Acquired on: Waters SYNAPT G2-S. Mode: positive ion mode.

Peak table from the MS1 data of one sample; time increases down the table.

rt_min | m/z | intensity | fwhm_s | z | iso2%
8.75 | 132.077 | 6.5e2 | 16 | - | -
8.75 | 182.092 | 6.2e2 | 12 | - | -
8.75 | 527.197 | 6.1e2 | 7 | - | -
8.75 | 365.103 | 5.5e2 | 14 | - | -
8.77 | 319.149 | 2.0e3 | 8 | - | -
8.77 | 338.144 | 1.7e3 | 13 | - | -
8.77 | 284.161 | 6.8e2 | 10 | - | -
8.77 | 686.191 | 6.6e2 | 4 | - | -
8.77 | 252.170 | 6.3e2 | 14 | - | -
8.77 | 192.069 | 5.7e2 | 13 | - | -
8.77 | 202.070 | 5.1e2 | 5 | - | -
8.77 | 515.534 | 5.0e2 | 12 | - | -
8.79 | 258.109 | 8.9e2 | 12 | - | -
8.79 | 236.149 | 5.1e2 | 23 | - | -
8.80 | 225.123 | 8.2e2 | 13 | - | -
8.80 | 379.180 | 8.1e2 | 7 | - | -
8.80 | 487.168 | 6.6e2 | 6 | 3 | -
8.80 | 288.118 | 6.1e2 | 16 | - | -
8.80 | 255.098 | 5.0e2 | 9 | - | -
8.82 | 274.103 | 2.2e3 | 12 | 1 | 15
8.82 | 231.098 | 1.8e3 | 5 | - | -
8.82 | 352.161 | 1.3e3 | 8 | - | -
8.82 | 528.161 | 1.3e3 | 13 | 1 | -
8.82 | 514.082 | 1.1e3 | 6 | 1 | -
8.82 | 270.065 | 8.7e2 | 8 | - | -
8.82 | 610.281 | 8.2e2 | 12 | 1 | -
8.82 | 259.129 | 6.2e2 | 13 | - | -
8.82 | 375.223 | 5.7e2 | 12 | - | -
8.84 | 217.082 | 2.4e3 | 5 | - | -
8.84 | 262.104 | 1.2e3 | 7 | - | -
8.84 | 235.093 | 1.2e3 | 8 | - | -
8.84 | 173.056 | 1.0e3 | 7 | - | -
8.84 | 835.238 | 7.9e2 | 11 | - | -
8.84 | 322.149 | 7.4e2 | 16 | - | -
8.84 | 244.094 | 6.8e2 | 8 | - | -
8.84 | 198.087 | 5.8e2 | 7 | - | -
8.84 | 739.260 | 5.8e2 | 4 | - | -
8.84 | 277.139 | 5.7e2 | 15 | - | -
8.84 | 200.055 | 5.0e2 | 11 | - | -
8.84 | 257.075 | 4.8e2 | 14 | - | -
8.86 | 273.144 | 6.9e2 | 14 | - | -
8.86 | 303.070 | 6.5e2 | 6 | - | -
8.86 | 228.171 | 6.3e2 | 8 | - | -
8.86 | 195.026 | 5.8e2 | 24 | - | -
8.86 | 611.183 | 5.7e2 | 26 | - | -
8.87 | 151.983 | 2.3e3 | 11 | - | -
8.87 | 295.149 | 2.2e3 | 10 | - | -
8.87 | 133.097 | 1.9e3 | 11 | - | -
8.87 | 254.076 | 1.8e3 | 6 | 1 | -
8.87 | 254.150 | 1.4e3 | 11 | 1 | -
8.87 | 496.130 | 1.4e3 | 6 | 1 | -
8.87 | 745.200 | 1.1e3 | 6 | 1 | -
8.87 | 289.150 | 1.1e3 | 16 | - | -
8.87 | 342.140 | 1.1e3 | 13 | 1 | -
8.87 | 213.049 | 9.9e2 | 12 | - | -
8.87 | 158.093 | 9.7e2 | 11 | - | -
8.87 | 115.087 | 9.6e2 | 8 | - | -
8.87 | 504.191 | 8.8e2 | 15 | - | -
8.87 | 122.027 | 8.7e2 | 9 | - | -
8.87 | 156.077 | 6.8e2 | 8 | - | -
8.87 | 324.131 | 5.8e2 | 12 | - | -
8.87 | 553.259 | 5.7e2 | 6 | - | -
8.90 | 278.123 | 2.3e3 | 5 | - | -
8.90 | 253.093 | 1.6e3 | 6 | - | -
8.90 | 568.149 | 1.3e3 | 5 | - | -
8.90 | 256.091 | 1.0e3 | 6 | - | -
8.90 | 127.039 | 1.0e3 | 14 | - | -
8.90 | 347.155 | 9.6e2 | 5 | - | -
8.90 | 278.087 | 9.3e2 | 12 | - | -
8.90 | 354.139 | 8.5e2 | 7 | - | -
8.90 | 242.077 | 7.6e2 | 6 | - | -
8.90 | 195.024 | 7.0e2 | 6 | - | -
8.90 | 206.066 | 6.9e2 | 5 | - | -
8.90 | 225.087 | 6.4e2 | 7 | - | -
8.90 | 259.140 | 5.9e2 | 12 | - | -
8.90 | 260.076 | 5.4e2 | 10 | - | -
8.92 | 284.082 | 1.5e3 | 10 | - | -
8.92 | 114.066 | 1.2e3 | 7 | - | -
8.92 | 289.092 | 6.5e2 | 10 | - | -
8.92 | 348.071 | 6.1e2 | 5 | - | -
8.92 | 146.045 | 5.2e2 | 8 | - | -
8.94 | 374.130 | 1.2e3 | 4 | - | -
8.94 | 515.142 | 7.6e2 | 6 | - | -
8.94 | 421.084 | 5.9e2 | 3 | - | -
8.95 | 228.071 | 1.2e3 | 4 | - | -
8.95 | 813.014 | 1.0e3 | 3 | - | -
8.95 | 755.515 | 9.9e2 | 3 | 1 | -
8.95 | 710.986 | 6.5e2 | 6 | - | -
8.95 | 190.046 | 5.1e2 | 6 | - | -
8.97 | 230.995 | 1.7e3 | 7 | - | -
8.97 | 708.496 | 1.5e3 | 6 | 1 | -
8.97 | 765.993 | 1.4e3 | 7 | 1 | -
8.97 | 575.976 | 1.4e3 | 8 | - | -
8.97 | 823.484 | 1.3e3 | 4 | 1 | -
8.97 | 690.968 | 1.2e3 | 7 | - | -
8.97 | 250.017 | 1.2e3 | 8 | - | -
8.97 | 650.998 | 1.2e3 | 5 | 1 | -
8.97 | 365.012 | 1.1e3 | 7 | - | -
8.97 | 460.982 | 1.1e3 | 8 | - | -
8.97 | 593.501 | 9.0e2 | 6 | - | -
8.97 | 536.005 | 7.8e2 | 8 | - | -
8.97 | 345.989 | 6.7e2 | 7 | - | -
8.97 | 736.505 | 6.3e2 | 4 | - | -
8.97 | 767.979 | 5.2e2 | 6 | - | -
8.97 | 794.003 | 4.9e2 | 6 | - | -
8.97 | 756.977 | 4.6e2 | 6 | 1 | -
8.99 | 672.594 | 1.2e3 | 10 | 2 | -
8.99 | 730.092 | 1.1e3 | 9 | 2 | -
8.99 | 845.084 | 1.0e3 | 9 | 2 | -
8.99 | 712.951 | 8.9e2 | 8 | - | -
8.99 | 843.919 | 6.9e2 | 10 | - | -
8.99 | 660.964 | 6.3e2 | 8 | 1 | -
8.99 | 545.969 | 6.2e2 | 6 | - | -
8.99 | 775.955 | 5.6e2 | 9 | 1 | -
8.99 | 597.957 | 5.3e2 | 13 | - | -
9.00 | 615.098 | 1.2e3 | 9 | 1 | -
9.00 | 787.589 | 9.5e2 | 8 | - | -
9.00 | 637.197 | 9.5e2 | 6 | 1 | -
9.00 | 788.588 | 7.8e2 | 8 | 1 | -
9.00 | 505.176 | 6.2e2 | 26 | 1 | -
9.00 | 523.203 | 5.8e2 | 5 | - | -
9.00 | 603.466 | 5.4e2 | 7 | - | -
9.02 | 728.924 | 9.7e2 | 8 | - | -
9.02 | 637.193 | 9.1e2 | 9 | 1 | -
9.02 | 752.190 | 6.8e2 | 12 | 1 | 25
9.02 | 826.984 | 4.6e2 | 7 | - | -
9.04 | 375.223 | 8.2e2 | 9 | - | -
9.04 | 273.145 | 5.9e2 | 11 | - | -
9.04 | 557.602 | 5.4e2 | 8 | - | -
9.04 | 827.950 | 5.2e2 | 14 | - | -
9.04 | 498.937 | 4.9e2 | 11 | - | -
9.06 | 487.165 | 1.9e3 | 8 | 1 | -
9.06 | 374.129 | 8.0e2 | 7 | - | -
9.06 | 321.081 | 6.3e2 | 6 | - | -
9.09 | 348.070 | 6.0e2 | 7 | - | -
9.12 | 120.012 | 6.6e2 | 10 | - | -
9.12 | 209.059 | 5.8e2 | 8 | - | -
9.12 | 737.506 | 5.2e2 | 10 | 1 | -
9.14 | 363.166 | 1.3e3 | 6 | - | -
9.14 | 192.050 | 7.4e2 | 8 | - | -
9.14 | 262.140 | 6.5e2 | 6 | - | -
9.14 | 638.302 | 6.3e2 | 15 | - | -
9.14 | 277.139 | 6.2e2 | 13 | - | -
9.14 | 147.113 | 5.2e2 | 15 | - | -
9.14 | 690.974 | 4.8e2 | 5 | - | -
9.17 | 173.021 | 7.7e2 | 18 | - | -
9.19 | 221.077 | 2.2e3 | 8 | - | -
9.19 | 335.074 | 1.5e3 | 8 | - | -
9.19 | 273.119 | 7.3e2 | 7 | - | -
9.19 | 259.140 | 6.4e2 | 9 | - | -
9.19 | 686.210 | 5.9e2 | 21 | - | -
9.19 | 277.142 | 5.0e2 | 8 | - | -
9.20 | 259.129 | 1.1e3 | 14 | - | -
9.20 | 106.050 | 9.8e2 | 7 | - | -
9.20 | 175.072 | 8.3e2 | 7 | - | -
9.20 | 243.059 | 7.8e2 | 8 | - | -
9.20 | 157.061 | 5.1e2 | 9 | - | -
9.20 | 186.040 | 5.0e2 | 6 | - | -
9.22 | 284.084 | 5.4e2 | 10 | - | -
9.24 | 248.088 | 8.9e2 | 8 | - | -
9.24 | 230.077 | 6.9e2 | 13 | - | -
9.24 | 144.102 | 6.0e2 | 17 | - | -
9.26 | 328.125 | 6.9e2 | 11 | - | -
9.26 | 233.149 | 5.0e2 | 8 | - | -
9.27 | 279.155 | 1.6e3 | 16 | - | -
9.27 | 364.062 | 1.5e3 | 8 | 1 | -
9.27 | 545.112 | 7.2e2 | 4 | - | -
9.27 | 270.069 | 4.8e2 | 6 | - | -
9.27 | 408.055 | 4.7e2 | 7 | - | -
9.27 | 365.104 | 4.6e2 | 4 | - | -
9.29 | 260.088 | 1.6e3 | 5 | - | -
9.29 | 114.066 | 9.1e2 | 4 | - | -
9.29 | 128.071 | 7.6e2 | 9 | - | -
9.29 | 231.061 | 6.4e2 | 5 | - | -
9.31 | 298.097 | 2.4e3 | 9 | 1 | -
9.31 | 279.686 | 2.4e3 | 11 | 2 | -
9.31 | 255.134 | 2.4e3 | 7 | 1 | -
9.31 | 332.145 | 1.4e3 | 6 | - | -
9.31 | 136.062 | 1.2e3 | 8 | - | -
9.31 | 289.150 | 1.0e3 | 11 | - | -
9.31 | 362.369 | 7.5e2 | 48 | - | -
9.31 | 421.085 | 6.1e2 | 7 | - | -
9.31 | 236.149 | 5.3e2 | 54 | - | -
9.31 | 426.064 | 4.7e2 | 9 | - | -
9.32 | 126.055 | 2.1e3 | 48 | - | -
9.32 | 267.134 | 1.9e3 | 25 | - | -
9.32 | 275.160 | 1.2e3 | 15 | - | -
9.32 | 253.154 | 8.1e2 | 14 | - | -
9.32 | 337.172 | 6.6e2 | 15 | - | -
9.32 | 293.170 | 6.4e2 | 13 | - | -
9.32 | 238.155 | 6.3e2 | 6 | - | -
9.32 | 204.087 | 4.9e2 | 8 | - | -
9.32 | 358.136 | 4.6e2 | 6 | - | -
9.32 | 295.094 | 4.6e2 | 4 | - | -
9.34 | 412.123 | 1.8e3 | 4 | - | -
9.34 | 110.060 | 7.1e2 | 7 | - | -
9.34 | 611.187 | 5.1e2 | 10 | - | -
9.34 | 315.128 | 5.1e2 | 5 | - | -
9.34 | 408.160 | 4.8e2 | 7 | - | -
9.36 | 180.102 | 2.2e3 | 6 | 1 | -
9.36 | 112.051 | 1.2e3 | 5 | - | -
9.36 | 247.106 | 7.5e2 | 7 | - | -
9.38 | 347.156 | 1.7e3 | 5 | 1 | -
9.38 | 268.166 | 1.5e3 | 16 | - | -
9.38 | 319.125 | 1.2e3 | 5 | - | -
9.38 | 262.104 | 1.0e3 | 4 | - | -
9.38 | 263.079 | 7.1e2 | 7 | 1 | -
9.38 | 429.180 | 6.3e2 | 5 | - | -
9.38 | 283.129 | 5.3e2 | 13 | - | -
9.38 | 301.114 | 5.3e2 | 4 | - | -
9.38 | 401.121 | 5.2e2 | 6 | - | -
9.38 | 290.147 | 5.1e2 | 19 | - | -
9.39 | 761.219 | 1.0e3 | 62 | - | -
9.39 | 268.300 | 7.4e2 | 50 | - | -
9.39 | 410.171 | 5.9e2 | 6 | - | -
9.39 | 303.064 | 5.5e2 | 7 | - | -
9.39 | 245.057 | 5.1e2 | 13 | - | -
9.39 | 133.061 | 4.9e2 | 8 | - | -
9.39 | 321.075 | 4.8e2 | 13 | - | -
9.41 | 200.037 | 7.3e2 | 7 | - | -
9.41 | 160.061 | 5.6e2 | 9 | - | -
9.41 | 204.032 | 4.6e2 | 6 | - | -
9.44 | 280.965 | 5.5e2 | 6 | - | -
9.44 | 836.236 | 5.0e2 | 14 | - | -
9.46 | 182.081 | 1.7e3 | 9 | 1 | -
9.46 | 180.088 | 1.5e3 | 6 | - | -
9.46 | 189.087 | 6.3e2 | 6 | - | -
9.46 | 541.173 | 5.5e2 | 15 | - | -
9.46 | 248.141 | 5.4e2 | 6 | - | -
9.46 | 287.966 | 5.0e2 | 7 | - | -
9.47 | 358.113 | 2.7e3 | 7 | 1 | -
9.47 | 182.081 | 2.4e3 | 9 | 1 | -
9.47 | 540.169 | 7.3e2 | 9 | 1 | -
9.47 | 396.068 | 6.8e2 | 4 | - | -
9.49 | 304.161 | 1.2e3 | 4 | - | -
9.49 | 361.206 | 6.2e2 | 5 | - | -
9.51 | 410.165 | 2.2e3 | 5 | 1 | -
9.51 | 248.112 | 7.5e2 | 18 | - | -
9.51 | 241.115 | 5.4e2 | 6 | - | -
9.52 | 210.113 | 1.6e3 | 16 | 1 | -
9.52 | 273.119 | 8.9e2 | 5 | - | -
9.52 | 138.055 | 8.8e2 | 43 | - | -
9.52 | 331.147 | 6.9e2 | 8 | - | -
9.52 | 213.123 | 5.8e2 | 12 | - | -
9.52 | 173.128 | 5.2e2 | 7 | - | -
9.52 | 261.145 | 5.1e2 | 14 | - | -
9.54 | 273.144 | 1.3e3 | 13 | - | -
9.54 | 142.050 | 5.5e2 | 7 | - | -
9.54 | 290.144 | 5.5e2 | 15 | - | -
9.56 | 249.144 | 1.8e3 | 7 | - | -
9.56 | 189.135 | 1.0e3 | 15 | - | -
9.56 | 238.155 | 5.0e2 | 6 | - | -
9.58 | 205.155 | 2.0e3 | 17 | - | -
9.58 | 152.057 | 1.5e3 | 5 | - | -
9.58 | 180.088 | 1.4e3 | 5 | - | -
9.59 | 137.046 | 7.2e2 | 4 | - | -
9.59 | 188.037 | 4.7e2 | 5 | - | -
9.61 | 243.044 | 1.8e3 | 5 | - | -
9.61 | 308.098 | 1.4e3 | 5 | - | -
9.61 | 289.049 | 1.4e3 | 6 | - | -
9.61 | 240.269 | 1.3e3 | 49 | - | -
9.61 | 227.111 | 9.6e2 | 43 | - | -
9.61 | 305.145 | 6.4e2 | 14 | - | -
9.61 | 271.038 | 5.8e2 | 6 | - | -
9.61 | 284.026 | 5.3e2 | 5 | - | -
9.63 | 290.087 | 2.2e3 | 5 | 1 | -
9.63 | 688.169 | 1.4e3 | 6 | 1 | -
9.63 | 672.195 | 1.3e3 | 6 | 1 | -
9.63 | 307.060 | 1.0e3 | 5 | - | -
9.63 | 170.081 | 8.6e2 | 47 | - | -
9.63 | 283.141 | 8.0e2 | 7 | - | -
9.63 | 277.139 | 6.9e2 | 5 | - | -
9.63 | 214.016 | 6.0e2 | 5 | - | -
9.64 | 819.287 | 9.6e2 | 6 | 1 | -
9.64 | 462.181 | 5.7e2 | 8 | - | -
9.64 | 591.120 | 4.8e2 | 7 | - | -
9.66 | 348.140 | 1.2e3 | 11 | - | -
9.66 | 146.045 | 9.8e2 | 5 | - | -
9.66 | 249.083 | 8.5e2 | 3 | - | -
9.66 | 128.035 | 7.4e2 | 5 | - | -
9.66 | 349.137 | 6.3e2 | 16 | - | -
9.66 | 100.039 | 6.1e2 | 6 | - | -
9.66 | 204.087 | 5.5e2 | 13 | - | -
9.68 | 495.097 | 8.8e2 | 8 | - | -
9.68 | 398.069 | 7.4e2 | 10 | - | -
9.68 | 270.010 | 6.8e2 | 5 | - | -
9.68 | 314.036 | 5.7e2 | 5 | - | -
9.68 | 416.861 | 5.0e2 | 8 | - | -
9.71 | 186.022 | 1.8e3 | 15 | - | -
9.71 | 250.038 | 1.3e3 | 15 | - | -
9.71 | 327.031 | 1.2e3 | 4 | - | -
9.71 | 313.015 | 7.8e2 | 6 | - | -
9.71 | 280.964 | 5.6e2 | 16 | - | -
9.71 | 204.033 | 5.6e2 | 16 | - | -
9.71 | 724.341 | 5.2e2 | 10 | - | -
9.72 | 685.203 | 1.9e3 | 51 | - | -
9.72 | 833.241 | 1.7e3 | 63 | 1 | 53
9.72 | 199.108 | 1.3e3 | 8 | 1 | -
9.72 | 394.074 | 1.2e3 | 7 | - | -
9.72 | 335.156 | 1.2e3 | 14 | 1 | -
9.72 | 491.087 | 8.5e2 | 6 | - | -
9.72 | 245.113 | 7.3e2 | 7 | - | -
9.72 | 284.122 | 6.1e2 | 10 | - | -
9.72 | 298.053 | 5.4e2 | 5 | - | -
9.72 | 221.011 | 5.1e2 | 9 | - | -
9.72 | 244.129 | 5.1e2 | 17 | - | -
9.72 | 300.096 | 4.7e2 | 13 | - | -
9.74 | 832.239 | 2.0e3 | 60 | - | -
9.74 | 296.097 | 1.1e3 | 12 | - | -
9.74 | 321.127 | 5.1e2 | 8 | - | -
9.76 | 238.038 | 1.5e3 | 9 | - | -
9.76 | 334.338 | 1.2e3 | 52 | - | -
9.76 | 158.951 | 5.2e2 | 15 | - | -
9.76 | 611.179 | 5.2e2 | 9 | - | -
9.76 | 202.017 | 4.6e2 | 8 | - | -
9.78 | 759.221 | 2.6e3 | 62 | - | -
9.78 | 264.054 | 5.8e2 | 22 | - | -
9.79 | 341.047 | 2.2e3 | 10 | 1 | -
9.79 | 534.099 | 1.9e3 | 5 | 1 | 13
9.79 | 576.757 | 1.2e3 | 6 | 1 | -
9.79 | 289.151 | 1.1e3 | 22 | 1 | -
9.79 | 277.151 | 6.6e2 | 8 | - | -
9.79 | 454.156 | 5.4e2 | 8 | - | -
9.81 | 760.219 | 2.2e3 | 25 | - | -
9.81 | 284.331 | 9.1e2 | 52 | - | -
9.81 | 687.201 | 7.7e2 | 42 | - | -
9.81 | 192.050 | 6.4e2 | 10 | - | -
9.81 | 616.256 | 6.1e2 | 14 | 1 | -
9.81 | 253.155 | 5.9e2 | 11 | - | -
9.81 | 361.184 | 4.8e2 | 6 | - | -
9.83 | 331.148 | 4.6e2 | 10 | - | -
9.84 | 507.061 | 1.6e3 | 6 | - | -
9.84 | 394.074 | 1.4e3 | 4 | - | -
9.84 | 491.086 | 1.2e3 | 5 | - | -
9.84 | 223.144 | 6.7e2 | 14 | - | -
9.84 | 206.044 | 5.7e2 | 16 | - | -
9.84 | 235.129 | 5.2e2 | 19 | - | -
9.86 | 156.066 | 1.3e3 | 45 | - | -
9.86 | 256.118 | 7.3e2 | 44 | - | -
9.86 | 299.110 | 4.9e2 | 8 | - | -
9.86 | 227.100 | 4.6e2 | 8 | - | -
9.88 | 219.134 | 1.1e3 | 6 | - | -
9.88 | 276.156 | 7.4e2 | 15 | - | -
9.88 | 313.140 | 4.9e2 | 30 | - | -
9.88 | 208.170 | 4.5e2 | 35 | - | -
9.90 | 197.140 | 7.2e2 | 7 | - | -
9.90 | 142.086 | 6.8e2 | 8 | - | -
9.90 | 123.056 | 6.6e2 | 5 | - | -
9.91 | 116.070 | 1.3e3 | 25 | - | -
9.91 | 130.097 | 6.6e2 | 18 | - | -
9.91 | 496.130 | 6.0e2 | 7 | 1 | -
9.91 | 130.050 | 5.9e2 | 5 | - | -
9.91 | 810.373 | 5.7e2 | 10 | - | -
9.91 | 133.097 | 5.6e2 | 13 | - | -
9.91 | 229.032 | 5.6e2 | 3 | - | -
9.93 | 328.958 | 1.1e3 | 5 | - | -
9.93 | 375.152 | 6.9e2 | 5 | - | -
9.93 | 561.191 | 5.5e2 | 8 | - | -
9.93 | 636.817 | 5.1e2 | 7 | - | -
9.95 | 393.982 | 1.4e3 | 11 | - | -
9.95 | 460.962 | 1.2e3 | 5 | - | -
9.95 | 361.008 | 1.0e3 | 5 | - | -
9.95 | 201.956 | 6.3e2 | 10 | - | -
9.95 | 386.988 | 5.9e2 | 7 | - | -
9.95 | 139.003 | 4.7e2 | 10 | - | -
9.95 | 327.097 | 4.6e2 | 4 | - | -
9.98 | 734.980 | 1.5e3 | 6 | - | -
9.98 | 542.953 | 1.3e3 | 6 | - | -
9.98 | 433.992 | 1.3e3 | 5 | - | -
9.98 | 438.981 | 1.2e3 | 6 | 1 | -
9.98 | 317.018 | 1.1e3 | 7 | - | -
9.98 | 186.991 | 9.9e2 | 7 | - | -
9.98 | 845.009 | 9.5e2 | 5 | - | -
9.98 | 652.980 | 9.4e2 | 7 | - | -
9.98 | 410.955 | 9.2e2 | 24 | - | -
9.98 | 124.991 | 5.7e2 | 9 | - | -
9.99 | 505.007 | 2.7e3 | 16 | 1 | -
9.99 | 427.002 | 1.7e3 | 8 | - | -
9.99 | 446.984 | 1.3e3 | 16 | - | -
9.99 | 437.985 | 9.1e2 | 8 | - | -
9.99 | 329.990 | 8.8e2 | 8 | - | -
9.99 | 639.996 | 7.5e2 | 5 | 2 | -
9.99 | 688.987 | 5.4e2 | 6 | 2 | -
9.99 | 816.986 | 4.7e2 | 14 | - | -
10.01 | 327.020 | 2.2e3 | 18 | 1 | 20
10.01 | 533.000 | 2.2e3 | 5 | 2 | -
10.01 | 283.030 | 1.8e3 | 16 | 1 | -
10.01 | 273.045 | 1.7e3 | 16 | - | -
10.01 | 445.981 | 1.5e3 | 7 | - | -
10.01 | 436.987 | 1.3e3 | 4 | 2 | -
10.01 | 534.002 | 1.3e3 | 5 | - | -
10.01 | 658.977 | 1.3e3 | 9 | 1 | 31
10.01 | 303.019 | 1.2e3 | 13 | - | -
10.01 | 211.045 | 1.1e3 | 8 | - | -
10.01 | 640.999 | 8.8e2 | 8 | - | -
10.01 | 151.042 | 8.6e2 | 18 | - | -
10.01 | 221.030 | 7.1e2 | 11 | - | -
10.01 | 838.953 | 6.3e2 | 11 | - | -
10.01 | 747.998 | 6.1e2 | 4 | - | -
10.01 | 651.981 | 5.2e2 | 6 | - | -
